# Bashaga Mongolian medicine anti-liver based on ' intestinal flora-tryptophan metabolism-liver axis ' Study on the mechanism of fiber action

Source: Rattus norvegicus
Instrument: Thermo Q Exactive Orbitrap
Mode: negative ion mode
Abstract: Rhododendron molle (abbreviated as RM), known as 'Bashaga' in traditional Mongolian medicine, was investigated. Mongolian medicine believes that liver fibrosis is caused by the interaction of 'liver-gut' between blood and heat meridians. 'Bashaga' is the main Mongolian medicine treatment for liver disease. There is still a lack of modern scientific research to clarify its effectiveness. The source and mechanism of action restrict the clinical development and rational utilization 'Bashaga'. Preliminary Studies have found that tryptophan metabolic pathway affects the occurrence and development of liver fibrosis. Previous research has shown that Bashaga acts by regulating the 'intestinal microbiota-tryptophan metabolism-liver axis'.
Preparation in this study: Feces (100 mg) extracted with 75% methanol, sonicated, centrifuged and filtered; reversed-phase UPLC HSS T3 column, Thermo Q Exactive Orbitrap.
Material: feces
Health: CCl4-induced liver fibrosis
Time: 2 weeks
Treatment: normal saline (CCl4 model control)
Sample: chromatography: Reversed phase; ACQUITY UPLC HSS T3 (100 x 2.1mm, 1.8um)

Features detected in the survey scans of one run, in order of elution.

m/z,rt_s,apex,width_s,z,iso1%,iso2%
309.856,12,1.3e5,56,-,-,-
182.919,12,6.3e4,56,-,-,-
343.837,12,5.6e4,54,-,-,-
102.932,12,2.9e4,24,-,-,-
247.892,38,1.8e5,52,-,-,-
163.928,40,1.5e5,54,-,-,-
226.909,40,8.2e4,52,-,-,-
393.796,40,6.8e4,50,-,-,-
205.902,40,2.9e4,24,-,-,-
122.893,42,5.3e5,15,-,-,-
249.892,42,5.4e4,50,-,-,-
223.827,42,3.5e4,22,-,-,-
158.870,42,3.4e4,28,-,-,-
216.880,46,7.6e4,52,-,-,-
246.895,46,5.7e4,52,-,-,-
368.773,46,4.2e4,50,-,-,-
249.907,46,3.8e4,46,-,-,-
188.932,46,2.9e4,28,-,-,-
102.947,49,1.2e5,52,-,-,-
279.861,51,2.8e4,43,-,-,-
245.903,53,4.7e4,52,-,-,-
336.859,53,3.3e4,50,-,-,-
395.792,53,2.8e4,13,-,-,-
136.909,55,5.1e4,48,-,-,-
292.896,57,4.2e5,11,-,-,-
136.891,57,3.5e5,10,-,-,-
246.886,57,1.2e5,10,-,-,-
180.912,57,5.5e4,6,-,-,-
337.877,57,4.0e4,8,-,-,-
156.962,59,4.7e5,12,-,-,-
389.887,59,3.7e5,8,-,-,-
321.898,59,2.4e5,8,-,-,-
314.861,59,1.8e5,8,-,-,-
320.886,59,8.3e4,13,-,-,-
272.943,61,5.2e5,10,-,-,-
298.883,61,4.2e5,10,-,-,-
194.956,61,4.2e5,8,-,-,-
281.918,61,3.7e5,8,-,-,-
280.942,61,3.3e5,8,-,-,-
164.963,61,3.2e5,8,-,-,-
533.888,61,3.1e5,8,-,-,-
270.943,61,3.0e5,8,-,-,-
272.973,61,2.9e5,8,-,-,-
375.934,61,2.8e5,8,-,-,-
376.910,61,2.7e5,8,-,-,-
491.914,61,2.4e5,8,-,-,-
535.886,61,2.3e5,8,-,-,-
392.887,61,2.2e5,8,-,-,-
458.869,61,2.2e5,8,1,39,-
344.889,61,2.2e5,10,-,-,-
236.932,61,2.1e5,10,-,-,-
503.867,61,1.8e5,8,-,-,-
378.908,61,1.8e5,8,-,-,-
316.894,61,1.8e5,8,-,-,-
434.868,61,1.7e5,8,-,-,-
278.908,61,1.6e5,8,-,-,-
428.841,61,1.6e5,12,-,-,-
286.921,61,1.6e5,8,-,-,-
413.865,61,1.5e5,12,-,-,-
299.884,61,1.5e5,8,-,-,-
178.948,61,1.3e5,12,-,-,-
519.844,61,1.3e5,8,-,-,-
102.987,61,5.1e4,10,-,-,-
234.935,63,3.6e5,8,-,-,-
148.949,63,3.0e5,10,-,-,-
307.925,63,2.8e5,8,-,-,-
292.930,63,2.6e5,10,-,-,-
147.973,63,2.6e5,10,-,-,-
116.920,63,2.4e5,15,-,-,-
266.925,63,2.4e5,6,-,-,-
278.915,63,2.4e5,8,-,-,-
100.932,63,2.1e5,13,-,-,-
131.978,63,1.9e5,6,-,-,-
276.914,63,1.7e5,10,-,-,-
445.907,63,1.6e5,6,-,-,-
414.861,63,1.3e5,12,-,-,-
150.946,63,1.3e5,12,-,-,-
118.965,63,1.2e5,10,-,-,-
361.892,63,1.1e5,8,-,-,-
259.079,65,4.7e5,8,-,-,-
173.925,65,2.7e5,13,-,-,-
145.930,65,2.2e5,8,-,-,-
622.851,65,2.2e5,8,-,-,-
158.984,65,7.6e4,12,-,-,-
524.845,68,5.2e5,11,-,-,-
258.917,68,3.9e5,6,-,-,-
362.941,68,3.3e5,8,-,-,-
243.956,68,3.1e5,9,-,-,-
492.896,68,2.2e5,11,-,-,-
345.889,68,8.2e4,15,-,-,-
427.854,70,4.2e5,6,-,-,-
411.879,70,3.9e5,9,-,-,-
190.928,70,3.1e5,11,-,-,-
248.960,70,3.0e5,11,-,-,-
343.892,70,2.7e5,9,-,-,-
327.918,70,2.3e5,9,-,-,-
281.925,70,8.2e4,13,-,-,-
200.965,70,4.9e4,9,-,-,-
176.035,70,4.9e4,11,-,-,-
154.061,72,4.3e5,11,-,-,-
